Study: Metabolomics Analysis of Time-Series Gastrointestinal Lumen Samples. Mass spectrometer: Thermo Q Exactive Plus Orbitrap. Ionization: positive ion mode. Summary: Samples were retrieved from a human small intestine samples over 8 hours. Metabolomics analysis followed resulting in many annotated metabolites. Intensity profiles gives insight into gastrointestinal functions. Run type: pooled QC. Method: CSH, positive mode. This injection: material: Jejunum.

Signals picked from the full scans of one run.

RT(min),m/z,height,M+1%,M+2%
1.26,413.3504,5.2e5,25,-
1.26,214.1493,4.4e5,12,-
1.26,269.2100,4.3e5,15,-
1.26,332.3324,3.4e5,20,-
1.26,576.4133,1.7e5,-,-
1.27,292.2859,1.2e6,18,-
1.27,139.1235,6.5e5,11,-
1.27,570.3582,6.3e5,34,-
1.27,291.2541,4.1e5,-,-
1.27,308.2808,3.8e5,18,-
1.27,336.3122,2.7e5,-,-
1.27,532.3865,2.0e5,-,-
1.28,298.3480,3.4e5,25,-
1.29,568.3400,7.7e5,27,-
1.29,672.4198,2.4e5,42,-
1.29,158.0307,1.8e5,-,-
1.30,322.2731,4.2e5,23,-
1.30,282.2804,4.2e5,20,-
1.30,300.2910,1.1e6,22,-
1.30,488.2768,7.9e5,21,4
1.30,510.2590,4.2e5,25,-
1.30,530.3240,2.1e5,-,-
1.30,677.3747,1.8e5,19,-
1.30,184.0743,1.7e5,-,-
1.31,124.0829,3.6e5,-,-
1.31,586.3116,3.3e5,39,-
1.31,534.2978,2.7e5,15,-
1.31,188.0554,1.8e5,-,-
1.32,124.0858,2.1e5,-,-
1.32,351.2746,1.8e5,-,-
1.33,516.4395,1.9e5,50,-
1.33,493.3632,1.6e5,-,-
1.33,471.3812,6.0e5,24,-
1.33,214.1445,3.3e5,-,-
1.34,616.3483,2.6e5,42,-
1.35,384.3124,1.1e6,27,-
1.35,417.4067,6.3e5,27,-
1.35,312.2547,3.1e5,21,-
1.35,383.2807,3.0e5,20,-
1.35,317.2100,2.1e5,-,-
